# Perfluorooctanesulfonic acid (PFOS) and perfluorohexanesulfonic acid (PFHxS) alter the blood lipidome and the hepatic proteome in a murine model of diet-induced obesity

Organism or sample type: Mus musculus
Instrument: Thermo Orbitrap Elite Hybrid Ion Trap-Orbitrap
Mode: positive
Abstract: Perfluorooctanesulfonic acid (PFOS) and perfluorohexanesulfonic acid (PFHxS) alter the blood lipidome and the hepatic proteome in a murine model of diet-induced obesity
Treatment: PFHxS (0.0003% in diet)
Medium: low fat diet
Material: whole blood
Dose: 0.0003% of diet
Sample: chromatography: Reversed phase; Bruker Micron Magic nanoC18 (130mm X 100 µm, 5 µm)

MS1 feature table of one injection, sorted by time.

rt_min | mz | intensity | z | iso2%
35.43 | 708.167 | 2.1e3 | - | -
35.43 | 426.291 | 1.8e3 | - | -
35.48 | 495.284 | 9.4e3 | 2 | -
35.48 | 387.181 | 9.3e3 | - | -
35.48 | 923.552 | 9.1e3 | - | -
35.48 | 725.466 | 7.3e3 | 1 | -
35.48 | 517.297 | 6.8e3 | 2 | -
35.48 | 492.807 | 4.5e3 | - | -
35.48 | 357.146 | 3.2e3 | - | -
35.48 | 481.816 | 3.1e3 | - | -
35.48 | 468.316 | 2.7e3 | - | -
35.48 | 534.355 | 2.5e3 | - | -
35.48 | 561.323 | 2.4e3 | - | -
35.48 | 444.301 | 2.3e3 | - | -
35.48 | 768.978 | 2.1e3 | - | -
35.48 | 385.178 | 1.8e3 | - | -
35.48 | 592.341 | 1.6e3 | - | -
35.56 | 367.245 | 4.8e3 | - | -
35.56 | 701.391 | 4.0e3 | - | -
35.56 | 692.405 | 3.8e3 | - | -
35.56 | 857.544 | 3.0e3 | 1 | -
35.56 | 503.829 | 2.6e3 | - | -
35.56 | 427.117 | 2.4e3 | - | -
35.56 | 735.440 | 1.9e3 | - | -
35.56 | 614.342 | 1.9e3 | - | -
35.56 | 421.256 | 1.9e3 | - | -
35.56 | 440.268 | 1.8e3 | - | -
35.59 | 473.272 | 1.3e4 | 2 | -
35.59 | 787.522 | 9.9e3 | - | -
35.59 | 875.574 | 6.9e3 | 1 | -
35.59 | 793.480 | 5.0e3 | - | -
35.59 | 962.623 | 4.6e3 | - | -
35.59 | 490.329 | 3.5e3 | - | -
35.59 | 512.342 | 2.8e3 | - | -
35.59 | 536.832 | 2.7e3 | - | -
35.59 | 462.281 | 2.5e3 | - | -
35.59 | 676.381 | 2.4e3 | - | -
35.59 | 478.001 | 1.7e3 | - | -
35.67 | 451.259 | 1.2e4 | - | -
35.67 | 443.298 | 9.1e3 | - | -
35.67 | 786.415 | 5.4e3 | - | -
35.67 | 429.747 | 4.5e3 | - | -
35.67 | 924.556 | 4.4e3 | - | -
35.67 | 620.404 | 3.8e3 | - | -
35.67 | 470.794 | 3.8e3 | - | -
35.67 | 371.327 | 3.6e3 | - | -
35.67 | 968.582 | 2.6e3 | - | -
35.67 | 570.419 | 2.6e3 | - | -
35.67 | 901.570 | 1.7e3 | - | -
35.75 | 663.427 | 1.3e4 | 1 | -
35.75 | 531.349 | 8.0e3 | - | -
35.75 | 487.323 | 7.4e3 | - | -
35.75 | 795.505 | 6.7e3 | - | -
35.75 | 614.445 | 4.5e3 | - | -
35.75 | 752.482 | 4.2e3 | - | -
35.75 | 539.310 | 3.3e3 | - | -
35.75 | 353.230 | 2.7e3 | - | -
35.75 | 729.497 | 2.4e3 | - | -
35.75 | 391.194 | 2.3e3 | - | -
35.75 | 400.275 | 2.2e3 | - | -
35.75 | 1006.649 | 2.2e3 | - | -
35.75 | 744.499 | 2.2e3 | - | -
35.75 | 542.322 | 1.6e3 | - | -
35.82 | 707.453 | 1.3e4 | 1 | -
35.82 | 746.524 | 9.0e3 | 1 | -
35.82 | 702.498 | 8.8e3 | 1 | -
35.82 | 515.281 | 8.7e3 | - | -
35.82 | 631.352 | 7.8e3 | 1 | -
35.82 | 742.389 | 7.3e3 | - | -
35.82 | 658.471 | 7.2e3 | 1 | -
35.82 | 429.217 | 6.9e3 | - | -
35.82 | 790.550 | 6.6e3 | 1 | -
35.82 | 657.365 | 5.8e3 | - | -
35.82 | 685.471 | 3.1e3 | - | -
35.82 | 745.417 | 2.7e3 | - | -
35.90 | 686.430 | 1.3e4 | 1 | -
35.90 | 365.277 | 1.2e4 | - | -
35.90 | 818.508 | 1.2e4 | 1 | -
35.90 | 423.228 | 1.0e4 | - | -
35.90 | 445.240 | 9.0e3 | - | -
35.90 | 867.489 | 7.8e3 | - | -
35.90 | 862.534 | 7.6e3 | - | -
35.90 | 642.404 | 7.5e3 | - | -
35.90 | 401.214 | 6.8e3 | - | -
35.90 | 467.253 | 6.2e3 | - | -
35.90 | 587.326 | 5.7e3 | - | -
35.90 | 489.266 | 4.6e3 | - | -
36.05 | 768.535 | 9.5e3 | - | -
36.05 | 607.364 | 7.1e3 | - | -
36.05 | 431.261 | 4.9e3 | - | -
36.05 | 475.287 | 4.3e3 | - | -
36.16 | 619.401 | 1.2e4 | - | -
36.16 | 751.479 | 1.1e4 | - | -
36.16 | 569.313 | 7.5e3 | 1 | -
36.16 | 350.987 | 7.4e3 | - | -
36.16 | 613.338 | 6.7e3 | - | -
36.16 | 479.333 | 4.1e3 | - | -
36.16 | 419.240 | 4.0e3 | - | -
36.16 | 641.445 | 2.3e3 | - | -
36.16 | 883.557 | 2.2e3 | - | -
36.24 | 471.060 | 1.1e4 | - | -
36.24 | 575.375 | 1.0e4 | 1 | -
36.24 | 381.101 | 8.4e3 | - | -
36.24 | 504.344 | 6.6e3 | - | -
36.24 | 399.021 | 6.0e3 | - | -
36.24 | 834.576 | 4.8e3 | 1 | -
36.24 | 371.163 | 4.5e3 | - | -
36.24 | 796.509 | 3.0e3 | - | -
36.24 | 532.352 | 2.4e3 | - | -
36.24 | 878.602 | 2.3e3 | - | -
36.24 | 840.534 | 2.0e3 | - | -
36.24 | 365.230 | 1.8e3 | - | -
36.24 | 450.291 | 1.7e3 | - | -
36.30 | 502.329 | 3.8e3 | - | -
36.30 | 724.921 | 3.8e3 | - | -
36.30 | 526.291 | 2.4e3 | - | -
36.30 | 507.279 | 2.2e3 | - | -
36.30 | 375.214 | 2.1e3 | - | -
36.30 | 655.314 | 2.0e3 | - | -
36.30 | 675.939 | 2.0e3 | - | -
36.38 | 506.360 | 5.9e3 | - | -
36.38 | 375.201 | 4.5e3 | - | -
36.38 | 967.578 | 4.3e3 | - | -
36.38 | 520.339 | 3.4e3 | - | -
36.38 | 401.021 | 2.8e3 | - | -
36.38 | 656.404 | 2.7e3 | - | -
36.38 | 382.283 | 2.7e3 | - | -
36.38 | 1011.605 | 2.1e3 | - | -
36.38 | 539.811 | 2.0e3 | - | -
36.38 | 397.275 | 1.9e3 | - | -
36.38 | 1002.574 | 1.8e3 | - | -
36.45 | 501.077 | 2.6e3 | - | -
36.45 | 439.089 | 2.6e3 | - | -
36.45 | 688.392 | 2.3e3 | - | -
36.45 | 663.900 | 2.3e3 | - | -
36.45 | 622.405 | 1.9e3 | - | -
36.45 | 505.348 | 1.7e3 | - | -
36.53 | 644.395 | 3.8e3 | - | -
36.53 | 666.409 | 3.7e3 | - | -
36.53 | 371.240 | 2.5e3 | - | -
36.53 | 666.378 | 2.5e3 | - | -
36.53 | 732.448 | 2.3e3 | - | -
36.53 | 415.266 | 2.1e3 | - | -
36.53 | 685.914 | 2.1e3 | - | -
36.53 | 622.352 | 2.1e3 | - | -
36.59 | 431.069 | 3.9e3 | - | -
36.59 | 524.370 | 1.6e3 | - | -
36.65 | 622.383 | 3.1e3 | - | -
36.65 | 710.405 | 2.3e3 | - | -
36.65 | 447.099 | 2.0e3 | - | -
36.65 | 379.122 | 2.0e3 | - | -
36.69 | 565.069 | 5.5e3 | - | -
36.69 | 529.138 | 4.1e3 | - | -
36.69 | 688.422 | 4.0e3 | - | -
36.69 | 710.435 | 3.1e3 | - | -
36.69 | 628.193 | 3.1e3 | - | -
36.69 | 707.926 | 3.0e3 | 2 | -
36.69 | 375.251 | 2.7e3 | - | -
36.69 | 763.592 | 2.5e3 | - | -
36.69 | 644.898 | 2.3e3 | - | -
36.69 | 729.940 | 2.2e3 | - | -
36.69 | 371.277 | 2.2e3 | - | -
36.69 | 600.370 | 1.9e3 | - | -
36.69 | 1133.650 | 1.9e3 | - | -
36.69 | 674.922 | 1.8e3 | - | -
36.75 | 421.233 | 9.7e3 | 1 | -
36.75 | 367.209 | 7.2e3 | - | -
36.75 | 449.287 | 6.2e3 | - | -
36.75 | 389.230 | 4.7e3 | - | -
36.75 | 704.577 | 4.3e3 | - | -
36.75 | 358.227 | 4.2e3 | - | -
36.75 | 809.586 | 3.9e3 | - | -
36.75 | 780.550 | 3.6e3 | - | -
36.75 | 639.407 | 3.1e3 | - | -
36.75 | 406.265 | 3.1e3 | - | -
36.75 | 683.432 | 3.1e3 | - | -
36.75 | 718.573 | 3.0e3 | - | -
36.75 | 727.459 | 2.5e3 | - | -
36.75 | 725.555 | 2.3e3 | - | -
36.75 | 771.484 | 2.0e3 | - | -
36.75 | 722.503 | 2.0e3 | - | -
36.75 | 591.370 | 1.7e3 | - | -
36.75 | 686.199 | 1.7e3 | - | -
36.82 | 473.040 | 1.1e4 | 1 | 23
36.82 | 400.249 | 6.5e3 | - | -
36.82 | 387.272 | 6.4e3 | - | -
36.82 | 577.518 | 4.8e3 | - | -
36.82 | 570.546 | 4.8e3 | 1 | -
36.82 | 784.582 | 3.8e3 | - | -
36.82 | 419.277 | 3.8e3 | - | -
36.82 | 551.354 | 3.3e3 | - | -
36.82 | 475.055 | 3.2e3 | - | -
36.82 | 708.168 | 3.2e3 | 1 | -
36.82 | 806.568 | 2.7e3 | - | -
36.82 | 622.899 | 2.1e3 | - | -
36.82 | 473.057 | 2.0e3 | - | -
36.82 | 1090.627 | 1.5e3 | - | -
36.82 | 522.354 | 1.5e3 | - | -
36.85 | 605.549 | 3.8e3 | - | -
36.85 | 463.303 | 3.6e3 | - | -
